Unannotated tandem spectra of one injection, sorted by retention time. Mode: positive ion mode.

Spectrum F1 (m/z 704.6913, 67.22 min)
{"mass": [687.6461, 686.7365, 579.4498, 563.6546, 392.2910, 366.3329, 365.3698, 364.3262, 185.0677, 184.0364],
 "rel": [57, 1000, 36, 48, 52, 36, 67, 42, 31, 232]}

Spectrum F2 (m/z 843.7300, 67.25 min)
{"mass": [825.8534, 702.7274, 658.6943, 657.7325, 184.9724, 184.0343],
 "rel": [378, 57, 422, 46, 82, 1000]}

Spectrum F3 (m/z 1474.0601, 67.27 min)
{"mass": [1466.2568, 1459.8558, 1457.4268, 1456.6925, 1399.9520, 1376.3849, 1219.9053, 1193.0435, 907.6960, 902.6360, 900.5278, 899.6649, 882.5413, 881.4431, 873.6155, 872.2117, 871.5428, 854.6302, 853.5651, 745.5392, 627.7279, 605.7816],
 "rel": [91, 104, 145, 128, 168, 112, 127, 232, 94, 135, 368, 1000, 160, 737, 230, 259, 952, 268, 547, 75, 87, 192]}

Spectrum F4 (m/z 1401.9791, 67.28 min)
{"mass": [1385.1505, 1384.4861, 1383.3777, 1322.3783, 1201.6241, 1154.9438, 1134.2251, 1034.1265, 1012.0237, 986.7791, 938.8018, 893.7056, 853.5820, 852.7472, 825.5953, 815.7101, 801.6333, 799.7218, 782.8854, 577.6580, 551.4854, 550.7208],
 "rel": [389, 1000, 568, 441, 326, 347, 318, 323, 359, 339, 336, 330, 909, 456, 621, 424, 443, 442, 590, 385, 359, 376]}

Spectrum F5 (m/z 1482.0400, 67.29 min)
{"mass": [1464.3768, 1200.0225, 907.7000, 906.6848, 905.5674, 893.6259, 881.7378, 880.8943, 879.6561, 878.6780, 877.6964, 877.0394, 875.6134, 853.6132, 851.6113, 849.5942, 626.6235, 605.7435, 604.6627, 603.7490, 602.8295, 577.5837],
 "rel": [69, 59, 99, 79, 100, 247, 65, 189, 824, 1000, 495, 83, 82, 84, 198, 89, 70, 211, 282, 211, 103, 77]}

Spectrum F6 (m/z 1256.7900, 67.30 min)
{"mass": [1239.2467, 1083.8582, 1005.8391, 1003.9923, 926.7234, 874.9756, 796.7666, 770.5670, 691.5625, 671.9178, 654.6141, 587.4624, 562.5504, 561.6436, 560.4728, 534.4613, 457.4610, 429.4233, 354.3026, 352.3561, 326.2720, 325.3502],
 "rel": [301, 1000, 369, 221, 345, 261, 212, 329, 240, 269, 269, 317, 242, 207, 226, 229, 233, 297, 328, 212, 505, 492]}

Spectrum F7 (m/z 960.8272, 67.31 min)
{"mass": [943.9320, 942.9438, 942.0365, 926.8237, 925.8766, 909.8817, 907.8250, 811.7667, 797.7216, 783.7451, 769.6274, 661.7087, 643.6040, 629.6711, 627.6815, 625.6619, 617.7061, 615.6703, 605.5244, 604.5477, 603.6017, 601.6310],
 "rel": [378, 277, 47, 56, 925, 1000, 284, 55, 100, 102, 64, 59, 383, 91, 86, 82, 109, 47, 50, 49, 315, 52]}

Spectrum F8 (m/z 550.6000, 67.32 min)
{"mass": [532.5834, 300.3269, 298.3114, 296.3318, 294.3161, 270.3163, 267.2688, 95.0860],
 "rel": [876, 200, 153, 1000, 906, 252, 114, 137]}

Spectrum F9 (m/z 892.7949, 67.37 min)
{"mass": [875.8984, 874.9486, 857.9381, 841.8951, 834.7340, 833.7445, 832.8899, 761.7202, 709.7820, 621.6761, 620.6555, 619.7258, 611.5443, 603.6743, 601.5470, 593.5980, 592.6193, 591.6422, 577.5552, 575.5365, 573.7029, 551.6238],
 "rel": [302, 395, 357, 65, 209, 1000, 74, 121, 176, 146, 139, 102, 96, 66, 111, 339, 372, 214, 85, 81, 70, 94]}

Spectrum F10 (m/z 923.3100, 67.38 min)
{"mass": [641.5098, 301.0587, 300.0630, 299.0624, 296.1041, 295.1034, 283.0502, 282.0511, 281.0511, 241.0923, 240.0957, 239.0954, 227.0385, 226.0440, 225.0434, 223.0811, 222.0850, 221.0849, 167.0558, 151.0419, 150.0439, 149.0452],
 "rel": [134, 232, 278, 478, 148, 230, 118, 115, 231, 180, 323, 733, 240, 344, 1000, 307, 365, 937, 359, 134, 135, 721]}

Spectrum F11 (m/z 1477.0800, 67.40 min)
{"mass": [904.5234, 903.7607, 902.7981, 901.6195, 900.7173, 878.6244, 877.6201, 876.6719, 875.6259, 874.6901, 873.6987, 857.6008, 850.6677, 849.5134, 848.6116, 847.6243, 629.7031, 604.7116, 603.5958, 602.5701, 601.5891, 575.6520],
 "rel": [151, 505, 247, 279, 135, 188, 417, 529, 1000, 203, 160, 88, 155, 752, 275, 155, 196, 121, 230, 90, 376, 292]}

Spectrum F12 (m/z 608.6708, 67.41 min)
{"mass": [591.7068, 590.7589, 580.7667, 552.4197],
 "rel": [680, 1000, 134, 282]}

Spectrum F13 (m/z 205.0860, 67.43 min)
{"mass": [200.1285, 188.1690, 187.1997, 169.1298, 164.1058, 159.1877, 149.0561, 144.1884, 130.1720, 128.0867, 121.1025, 108.9233, 90.0999],
 "rel": [45, 75, 261, 117, 82, 47, 1000, 62, 36, 39, 108, 64, 31]}

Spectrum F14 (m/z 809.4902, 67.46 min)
{"mass": [792.6200, 791.9612, 790.9852, 750.6121, 529.6467, 528.6518, 527.6692, 526.4906, 435.4883, 417.4751, 339.9958, 265.1942, 264.2108],
 "rel": [160, 160, 66, 113, 84, 160, 161, 161, 1000, 510, 197, 54, 155]}

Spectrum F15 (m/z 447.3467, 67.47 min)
{"mass": [431.1612, 429.4201, 307.1705, 289.0550, 149.0546, 141.0291, 99.0540, 85.0950],
 "rel": [30, 40, 288, 1000, 48, 524, 112, 173]}

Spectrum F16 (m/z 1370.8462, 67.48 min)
{"mass": [1354.2356, 1353.1339, 1336.5800, 1326.1127, 1167.3491, 1143.1213, 1102.3737, 851.6221, 849.7228, 849.0309, 847.8728, 823.6440, 797.4683, 795.4695, 784.6169, 769.5001, 765.9652, 760.3181, 743.0843, 630.0745, 521.3483, 353.3516],
 "rel": [869, 352, 514, 472, 449, 291, 469, 511, 395, 561, 485, 1000, 810, 286, 757, 526, 353, 294, 870, 297, 292, 314]}

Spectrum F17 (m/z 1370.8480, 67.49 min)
{"mass": [1352.9762, 1334.8942, 1311.8032, 1310.9568, 1275.8081, 1139.1289, 1130.8110, 1116.6312, 1055.2875, 1022.1205, 997.2072, 970.3339, 878.5781, 850.5957, 835.6313, 823.7743, 796.9572, 795.6685, 759.8096, 712.4911, 605.2792, 509.6988],
 "rel": [1000, 295, 235, 334, 254, 229, 218, 255, 310, 247, 361, 217, 224, 446, 634, 272, 517, 374, 344, 240, 250, 247]}

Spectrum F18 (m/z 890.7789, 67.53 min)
{"mass": [873.8472, 873.0848, 872.3202, 855.8767, 831.7097, 645.7004, 619.5699, 617.5873, 603.5692, 593.5825, 591.5546, 590.5771, 589.6133, 577.5784, 576.5625, 575.5748, 549.5396],
 "rel": [557, 223, 38, 104, 56, 36, 292, 273, 181, 63, 1000, 51, 54, 191, 36, 165, 117]}

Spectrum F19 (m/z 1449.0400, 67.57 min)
{"mass": [1432.0995, 1431.3761, 1430.3204, 900.4719, 877.7788, 876.6565, 875.6331, 874.6733, 873.8230, 872.6117, 855.8625, 849.6935, 848.8674, 847.5736, 831.8000, 823.5609, 700.8898, 603.6816, 601.7590, 575.6582, 573.8093, 427.3621],
 "rel": [325, 420, 393, 203, 171, 206, 581, 281, 312, 326, 186, 1000, 275, 651, 148, 184, 211, 171, 193, 679, 164, 183]}

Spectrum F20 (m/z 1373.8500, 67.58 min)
{"mass": [1357.6481, 1356.8807, 1356.2610, 1355.4186, 1346.4025, 1328.5609, 1310.6298, 1253.3704, 1184.0426, 1154.3004, 1130.3821, 1074.8734, 908.2620, 823.7731, 813.5646, 795.6169, 785.0994, 628.8557, 611.7230, 581.5146, 575.3702, 356.9805],
 "rel": [263, 299, 315, 1000, 402, 573, 297, 297, 418, 549, 414, 390, 222, 634, 332, 251, 419, 254, 414, 301, 564, 237]}

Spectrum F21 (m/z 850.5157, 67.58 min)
{"mass": [791.5992, 751.2685, 709.6323, 667.6221, 632.3238, 576.5088, 529.4343, 347.3853, 343.8275, 325.0703, 311.2955, 300.6862, 283.2636, 275.7490, 274.9691, 255.2938, 255.2320, 249.9635, 233.2508, 184.0736, 117.0909],
 "rel": [106, 55, 63, 117, 59, 177, 58, 57, 67, 65, 83, 58, 332, 57, 337, 70, 233, 67, 56, 1000, 61]}

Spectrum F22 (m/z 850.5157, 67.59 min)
{"mass": [833.8676, 832.8159, 816.0745, 807.7407, 791.7820, 790.7882, 763.4580, 593.7102, 591.5914, 579.5139, 577.6185, 576.7126, 575.8477, 565.6759, 563.6987, 551.6604, 549.5836, 537.6376, 535.7305, 283.3345, 275.1086, 184.1799],
 "rel": [150, 1000, 96, 86, 876, 107, 118, 112, 76, 250, 378, 966, 168, 154, 223, 143, 108, 91, 111, 160, 126, 79]}

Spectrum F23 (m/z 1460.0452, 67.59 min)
{"mass": [1442.3518, 1423.6632, 1415.5466, 1324.5802, 1303.9919, 995.0371, 976.1091, 886.6075, 885.6195, 884.6373, 878.8130, 873.7432, 871.5525, 867.4867, 859.8451, 857.6058, 849.5262, 847.6932, 845.9430, 813.5953, 577.5114, 575.5539],
 "rel": [651, 292, 443, 248, 268, 263, 414, 265, 925, 325, 269, 425, 335, 665, 282, 1000, 567, 250, 427, 349, 265, 446]}

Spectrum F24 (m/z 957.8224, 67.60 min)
{"mass": [941.0833, 940.0546, 939.2489, 926.0619, 923.0437, 922.1293, 900.0350, 898.9182, 898.0787, 897.2020, 884.0272, 871.0997, 869.7740, 858.2592, 703.7550, 673.6459, 658.6362, 617.6379, 604.7959, 603.7367, 602.7581, 567.7257],
 "rel": [397, 1000, 396, 70, 348, 94, 142, 236, 385, 138, 72, 129, 89, 100, 69, 103, 80, 116, 156, 263, 119, 74]}

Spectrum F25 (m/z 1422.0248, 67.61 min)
{"mass": [1405.7151, 1405.1028, 1347.5029, 1146.3307, 1004.9971, 878.1152, 876.5026, 875.6477, 862.5906, 850.8682, 849.6067, 848.5972, 847.6641, 822.6580, 821.5764, 602.5256, 601.6392, 576.5280, 575.6613, 574.6267, 573.6353, 547.9547],
 "rel": [79, 180, 65, 55, 49, 50, 285, 191, 77, 227, 1000, 455, 497, 109, 331, 60, 50, 91, 354, 187, 159, 51]}

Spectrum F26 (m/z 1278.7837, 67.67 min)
{"mass": [1262.2778, 1261.4561, 1244.5272, 1219.7086, 1044.3318, 1027.2449, 1013.8816, 962.6536, 901.7919, 870.9674, 858.8916, 720.7888, 719.5277, 693.6572, 676.8301, 675.5936, 669.5081, 666.6016, 653.5997, 650.4601, 616.5926, 594.8052],
 "rel": [1000, 574, 145, 156, 148, 147, 174, 140, 197, 146, 178, 232, 250, 265, 163, 182, 184, 155, 171, 177, 192, 151]}

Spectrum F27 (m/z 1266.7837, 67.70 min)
{"mass": [1249.2142, 1171.6677, 1093.7223, 1015.8262, 1002.9961, 1000.7178, 691.5934, 680.5560, 665.7184, 664.5253, 661.3707, 660.5609, 637.5695, 607.6902, 606.6150, 605.7031, 457.4357, 429.3536, 413.4012, 379.3108, 339.3423, 325.2877],
 "rel": [380, 173, 366, 158, 148, 152, 274, 232, 155, 244, 323, 338, 190, 791, 1000, 502, 155, 271, 172, 196, 197, 287]}

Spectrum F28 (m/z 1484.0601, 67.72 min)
{"mass": [1466.2013, 1457.8003, 1421.5769, 1219.8760, 1215.4727, 1201.9121, 1144.9672, 982.7616, 894.5565, 882.3313, 881.6123, 880.6176, 879.6680, 878.6914, 877.9896, 861.6145, 860.7548, 607.6719, 606.8610, 605.7112, 604.7217, 603.8146],
 "rel": [69, 57, 66, 52, 51, 101, 77, 74, 64, 94, 572, 857, 1000, 282, 96, 109, 54, 143, 91, 252, 346, 175]}

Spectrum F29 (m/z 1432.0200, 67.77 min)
{"mass": [1414.4967, 1390.4355, 1262.4301, 1106.6658, 1065.9685, 1040.0670, 1029.8391, 1014.0605, 978.5032, 885.8400, 881.6300, 853.4960, 846.7155, 836.4510, 829.8082, 828.7463, 827.8767, 757.8526, 747.3018, 729.6948, 580.7244, 544.2981],
 "rel": [276, 163, 183, 172, 139, 142, 167, 219, 185, 173, 188, 1000, 159, 147, 401, 184, 160, 136, 152, 198, 274, 261]}

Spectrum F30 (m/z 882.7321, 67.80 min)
{"mass": [865.8468, 864.9302, 826.7649, 823.7600, 822.8718, 795.7220, 741.8792, 692.7478, 681.7585, 628.2633, 626.5243, 625.6670, 600.6102, 599.7489, 579.6448, 578.7080, 577.6628, 575.5984, 551.6251, 237.1357, 197.0429, 184.0770],
 "rel": [944, 1000, 62, 187, 72, 64, 511, 61, 479, 67, 127, 66, 229, 92, 134, 64, 121, 73, 93, 116, 945, 62]}

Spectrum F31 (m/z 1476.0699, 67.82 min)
{"mass": [1458.6807, 1416.9998, 986.8998, 908.0387, 903.6462, 901.6173, 899.6843, 882.7488, 881.6232, 877.6295, 876.7522, 875.6078, 873.6677, 855.6399, 849.4828, 847.7058, 627.7168, 599.7311, 576.7178, 575.6911, 489.5195, 335.2925],
 "rel": [230, 177, 262, 187, 488, 1000, 832, 178, 176, 342, 233, 660, 502, 271, 470, 357, 201, 186, 190, 460, 206, 188]}

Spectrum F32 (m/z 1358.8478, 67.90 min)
{"mass": [1341.5842, 1186.8298, 1108.7418, 1030.9034, 1004.8124, 900.6827, 770.4454, 757.6173, 756.7523, 742.6558, 666.6166, 665.5533, 649.6261, 637.5229, 587.5837, 559.6228, 534.3492, 533.3834, 483.3769, 457.4534, 429.4008, 325.2444],
 "rel": [406, 802, 1000, 607, 489, 396, 637, 604, 516, 408, 665, 396, 402, 429, 516, 484, 605, 632, 823, 455, 837, 775]}

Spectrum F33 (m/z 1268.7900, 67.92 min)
{"mass": [1251.2480, 1173.8074, 1108.1156, 1095.8746, 1095.0636, 874.9166, 770.8397, 691.5150, 682.5941, 681.6012, 666.5260, 665.6210, 664.5720, 640.6010, 639.3284, 638.5447, 561.4241, 483.4841, 443.3851, 429.3139, 326.2113, 325.2053],
 "rel": [898, 223, 272, 218, 219, 1000, 215, 209, 445, 258, 369, 335, 262, 406, 274, 246, 270, 235, 280, 319, 216, 329]}

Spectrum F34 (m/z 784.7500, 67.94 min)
{"mass": [784.7551, 528.5150, 502.4996, 280.2639, 264.2691, 184.0737],
 "rel": [43, 38, 243, 55, 1000, 207]}

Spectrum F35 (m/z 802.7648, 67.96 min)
{"mass": [785.7513, 784.8591, 661.7136, 573.5548, 561.6091, 559.5939, 548.6773, 547.6281, 546.6285, 545.5280, 535.5782, 533.5418, 531.5513, 522.5660, 521.5662, 520.5696, 519.6344, 518.6586, 517.4879, 507.5678, 505.4952, 184.0461],
 "rel": [434, 1000, 162, 129, 149, 276, 112, 222, 133, 435, 84, 368, 584, 300, 87, 130, 110, 163, 92, 260, 333, 813]}

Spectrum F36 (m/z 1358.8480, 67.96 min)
{"mass": [1341.2126, 1185.9465, 1107.8254, 821.6469, 795.6185, 771.6675, 769.7407, 741.6206, 691.5352, 677.6244, 665.4094, 587.5026, 561.4413, 533.4044, 483.3628, 457.2815, 455.2799, 429.3170, 379.1904, 353.2086, 351.2584, 325.1502],
 "rel": [279, 558, 669, 322, 511, 310, 305, 255, 283, 290, 625, 451, 449, 329, 334, 319, 270, 729, 418, 271, 257, 1000]}

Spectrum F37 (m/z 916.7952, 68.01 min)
{"mass": [899.9132, 899.1577, 881.8954, 645.6276, 643.7157, 619.7039, 617.5954, 615.5649, 603.6248, 601.5966, 599.6099, 593.6747, 591.6120, 577.6051, 575.6710],
 "rel": [1000, 345, 251, 72, 160, 119, 736, 34, 236, 114, 34, 32, 49, 290, 41]}

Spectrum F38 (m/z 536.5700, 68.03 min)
{"mass": [520.2144, 519.2351, 503.1975, 281.1115],
 "rel": [40, 1000, 177, 101]}

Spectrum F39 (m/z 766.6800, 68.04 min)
{"mass": [749.7329, 748.9677, 551.5602, 550.5605, 549.5546, 548.5381, 523.5191, 522.5183, 521.5274, 520.5346, 509.4924, 508.4963, 507.5403, 496.4815, 495.4731, 494.4973, 493.4971, 492.5028, 469.5339, 468.4870, 467.4720, 466.4575],
 "rel": [202, 95, 206, 147, 189, 78, 816, 609, 436, 158, 158, 94, 65, 66, 1000, 795, 332, 62, 65, 82, 101, 78]}

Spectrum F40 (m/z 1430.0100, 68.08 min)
{"mass": [1413.2899, 1412.3315, 1374.0123, 1368.4563, 1183.2501, 1174.1810, 1154.5732, 1143.2898, 1130.4797, 869.7434, 853.5132, 852.5806, 851.4091, 843.5243, 842.4170, 834.8636, 773.5403, 713.8457, 603.5830, 579.7206, 578.6006, 577.4074],
 "rel": [81, 340, 101, 111, 62, 58, 83, 63, 80, 115, 362, 1000, 268, 83, 85, 65, 87, 78, 58, 172, 328, 79]}

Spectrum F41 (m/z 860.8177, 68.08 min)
{"mass": [860.8190, 264.2690, 262.2529, 185.0773, 184.0736],
 "rel": [51, 325, 36, 104, 1000]}

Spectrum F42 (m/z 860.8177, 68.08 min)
{"mass": [843.8940, 842.8586, 803.0065, 801.6661, 784.9838, 719.8718, 675.7799, 646.7670, 632.8197, 604.7092, 603.6138, 580.6831, 578.6221, 577.8136, 576.6743, 575.6948, 554.5900, 553.7375, 552.6139, 528.6715, 526.5851, 184.1479],
 "rel": [358, 1000, 459, 87, 651, 122, 322, 90, 83, 141, 110, 351, 504, 167, 92, 155, 447, 99, 124, 244, 250, 385]}

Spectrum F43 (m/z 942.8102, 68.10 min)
{"mass": [926.6335, 925.9122, 925.1724, 924.0907, 907.9539, 882.9280, 671.7771, 645.6083, 643.6365, 642.7899, 629.6727, 627.6104, 619.5863, 617.5637, 604.7117, 603.6382, 601.6002, 575.5719],
 "rel": [36, 1000, 318, 43, 181, 46, 68, 80, 885, 35, 45, 31, 59, 70, 34, 677, 64, 115]}

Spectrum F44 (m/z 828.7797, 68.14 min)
{"mass": [811.8209, 810.8976, 793.8831, 687.6959, 643.7277, 585.6299, 575.6141, 573.6272, 572.6788, 571.5555, 559.6630, 557.5837, 548.5807, 547.5775, 546.6765, 545.6603, 540.6502, 533.5541, 531.5900, 522.6462, 518.7019, 184.0559],
 "rel": [296, 1000, 65, 307, 84, 44, 53, 94, 85, 146, 102, 131, 61, 49, 164, 38, 39, 173, 130, 324, 45, 593]}

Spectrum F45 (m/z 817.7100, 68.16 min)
{"mass": [800.7510, 799.7845, 782.7423, 676.7930, 632.6422, 602.6320, 600.5684, 576.5495, 575.5676, 574.5551, 573.5892, 548.5004, 547.5005, 546.5219, 545.5441, 521.5327, 520.5029, 519.4932, 518.4863, 517.4973, 494.4522, 184.0243],
 "rel": [1000, 267, 170, 51, 449, 60, 127, 104, 71, 574, 252, 463, 215, 604, 316, 50, 490, 291, 82, 61, 59, 684]}

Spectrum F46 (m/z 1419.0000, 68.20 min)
{"mass": [1401.2805, 1388.3516, 1330.4850, 1312.6115, 1278.2916, 1259.0132, 1205.1669, 1174.9124, 1168.0618, 1083.0847, 1008.4979, 871.6531, 854.5288, 832.7411, 831.4287, 825.8790, 816.5643, 805.8031, 792.9814, 786.4484, 722.7583, 589.7181],
 "rel": [631, 606, 1000, 473, 532, 849, 472, 602, 800, 467, 721, 582, 904, 482, 479, 607, 698, 488, 465, 726, 493, 659]}

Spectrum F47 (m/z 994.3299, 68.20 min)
{"mass": [908.7228, 652.5652, 625.3370, 581.5937, 485.0020, 470.4785, 434.5015, 373.3030, 369.1138, 366.1731, 355.0714, 299.0622, 295.1035, 281.0510, 253.2614, 239.0952, 225.0433, 221.0844, 179.1516, 167.0558, 149.0449, 127.8910],
 "rel": [61, 59, 67, 57, 73, 68, 54, 67, 86, 63, 115, 506, 274, 291, 67, 747, 934, 1000, 58, 133, 541, 64]}

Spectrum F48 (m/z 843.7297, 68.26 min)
{"mass": [826.8108, 825.8693, 808.8942, 658.7117, 657.8352, 603.6661, 602.6635, 600.5314, 587.6577, 574.6454, 573.5393, 572.6066, 571.5734, 548.5703, 546.5703, 545.5864, 520.5784, 519.5996, 184.9731, 184.0381],
 "rel": [292, 473, 37, 273, 33, 34, 49, 85, 40, 70, 45, 80, 56, 45, 91, 50, 50, 43, 54, 1000]}

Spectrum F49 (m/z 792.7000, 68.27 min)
{"mass": [775.7588, 774.7944, 757.7781, 607.7266, 577.5764, 576.5760, 575.5735, 550.5735, 549.5500, 548.5605, 547.5520, 536.6331, 535.5271, 523.5202, 522.5289, 521.4986, 520.5073, 519.5278, 495.4926, 494.5019, 493.4930, 492.5703],
 "rel": [358, 147, 89, 174, 199, 140, 95, 67, 754, 559, 241, 72, 94, 359, 377, 1000, 717, 292, 164, 144, 126, 83]}

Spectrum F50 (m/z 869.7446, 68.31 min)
{"mass": [852.9581, 851.9044, 837.8306, 834.0822, 812.0028, 810.7767, 809.8494, 784.7075, 684.7920, 615.6669, 613.6909, 603.7207, 602.6635, 587.7402, 586.7485, 531.6437, 530.6758, 184.0516],
 "rel": [170, 889, 44, 33, 43, 55, 95, 50, 83, 40, 42, 113, 100, 96, 36, 31, 58, 1000]}

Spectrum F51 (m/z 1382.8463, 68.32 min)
{"mass": [1366.1945, 1328.3049, 1324.5142, 1126.0525, 1096.1553, 1088.3741, 986.1266, 869.7820, 823.6415, 822.7736, 795.8174, 789.4685, 781.6310, 772.7769, 755.6478, 691.6728, 683.6903, 641.7908, 627.8313, 550.2795, 485.4227, 338.3284],
 "rel": [1000, 413, 408, 392, 331, 296, 268, 314, 700, 262, 309, 308, 567, 388, 299, 342, 445, 340, 328, 291, 267, 261]}

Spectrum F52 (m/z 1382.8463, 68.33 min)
{"mass": [1365.3333, 1364.2526, 1351.1287, 1333.1588, 1325.6997, 1295.2484, 1261.4174, 1221.0870, 837.1134, 835.5789, 822.7325, 794.8232, 782.5798, 779.7386, 773.3937, 760.9907, 755.9131, 753.7935, 743.4956, 677.5831, 654.5302, 631.7654],
 "rel": [1000, 385, 220, 291, 157, 198, 150, 203, 149, 326, 193, 179, 200, 179, 193, 182, 170, 142, 269, 130, 156, 151]}

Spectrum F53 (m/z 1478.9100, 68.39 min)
{"mass": [1332.8395, 904.6324, 903.5609, 886.5583, 878.6216, 877.6238, 876.6504, 875.5754, 858.7900, 857.8060, 850.6833, 849.6168, 832.6357, 630.7742, 629.8539, 614.4527, 604.6699, 603.7067, 602.6786, 601.6660, 576.6528, 575.6132],
 "rel": [58, 570, 772, 89, 682, 745, 531, 1000, 65, 54, 355, 741, 57, 84, 221, 63, 200, 254, 257, 172, 128, 104]}

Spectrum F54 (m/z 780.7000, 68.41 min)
{"mass": [763.7777, 762.8663, 721.5483, 563.5668, 549.5677, 548.5571, 537.5559, 536.5927, 535.5641, 534.5681, 523.5604, 522.5690, 521.5543, 520.5519, 509.5435, 508.5688, 507.5661, 495.5224, 494.5243, 481.5113, 480.5114, 390.3407],
 "rel": [225, 149, 125, 84, 113, 89, 513, 433, 275, 104, 516, 386, 221, 117, 1000, 892, 383, 131, 129, 110, 87, 219]}

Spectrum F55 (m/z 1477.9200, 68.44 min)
{"mass": [1460.0433, 904.7080, 903.7114, 885.5448, 877.6710, 877.0371, 875.6071, 859.7572, 857.5715, 856.5245, 855.8035, 850.3508, 849.4457, 724.7168, 629.7317, 603.7072, 601.6312, 591.8997, 575.7883, 573.6660, 549.5786, 525.5892],
 "rel": [51, 48, 739, 69, 763, 196, 1000, 61, 142, 44, 62, 55, 565, 46, 140, 275, 546, 44, 329, 59, 46, 64]}

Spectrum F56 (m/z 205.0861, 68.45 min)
{"mass": [187.2074, 169.1238, 163.9235, 161.1884, 149.0579, 145.1720, 142.9885, 130.1048, 121.1234, 117.1430, 109.1246],
 "rel": [247, 33, 105, 54, 1000, 40, 95, 48, 63, 39, 166]}

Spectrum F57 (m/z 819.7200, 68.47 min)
{"mass": [802.7745, 801.8365, 784.8179, 634.7667, 578.5657, 577.5837, 576.5677, 575.5716, 574.5486, 563.5813, 550.5161, 549.5449, 548.5216, 547.5271, 546.5263, 545.6199, 523.4927, 522.5039, 521.4929, 520.5048, 519.6019, 184.0724],
 "rel": [982, 405, 187, 351, 157, 226, 281, 281, 193, 168, 907, 1000, 831, 465, 257, 90, 100, 274, 229, 158, 114, 245]}

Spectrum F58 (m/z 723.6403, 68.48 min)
{"mass": [706.6296, 705.8326, 704.8735, 691.9817, 688.7850, 687.7798, 681.5791, 677.8706, 667.7725, 665.7280, 664.6498, 663.0134, 636.9066, 625.7053, 606.9527, 599.6862, 597.5126, 596.5430, 592.8070, 454.5092, 427.4471, 264.2854],
 "rel": [520, 1000, 536, 56, 93, 65, 81, 69, 62, 78, 61, 94, 55, 245, 60, 287, 154, 216, 54, 63, 77, 64]}

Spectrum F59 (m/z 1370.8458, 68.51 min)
{"mass": [1276.1029, 1198.1053, 1119.7776, 899.5781, 859.5278, 845.6969, 807.7257, 795.3560, 769.7646, 727.8262, 677.5586, 637.5840, 575.3235, 573.5447, 533.4432, 469.4623, 429.3674, 365.2975, 353.3375, 351.3204, 338.8907, 325.2038],
 "rel": [319, 363, 890, 539, 462, 379, 440, 265, 542, 248, 399, 405, 346, 315, 297, 315, 566, 266, 272, 466, 299, 1000]}

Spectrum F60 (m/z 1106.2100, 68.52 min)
{"mass": [554.6147, 553.6116, 552.6083, 296.3316],
 "rel": [499, 1000, 490, 40]}

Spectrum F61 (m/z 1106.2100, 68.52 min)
{"mass": [554.6786, 553.7136, 552.7624],
 "rel": [510, 1000, 508]}

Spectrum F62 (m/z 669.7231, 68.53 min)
{"mass": [552.6089, 538.5933, 534.5992, 296.3318, 118.1230],
 "rel": [1000, 102, 52, 168, 92]}

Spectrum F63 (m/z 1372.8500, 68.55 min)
{"mass": [1355.4176, 1329.1630, 1199.9735, 1121.7434, 942.1488, 900.6165, 899.7008, 875.7773, 874.7357, 845.7822, 823.6071, 786.7467, 768.6536, 693.6427, 637.3861, 586.3954, 575.5676, 443.3392, 353.1640, 327.3023, 326.2137, 325.2264],
 "rel": [1000, 462, 917, 594, 517, 608, 483, 549, 470, 628, 985, 707, 612, 535, 476, 442, 477, 535, 563, 504, 602, 465]}

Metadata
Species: Homo sapiens
MS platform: LTQ Orbitrap Velos
Sample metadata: material: primary human airway epithelial cells; extract: MPLEx chloroform/methanol, lipid phase; treatment: icMERS-CoV infection; time: 48 h; method: lipidomics, positive mode, LC-MS/MS, LTQ Orbitrap Velos
Data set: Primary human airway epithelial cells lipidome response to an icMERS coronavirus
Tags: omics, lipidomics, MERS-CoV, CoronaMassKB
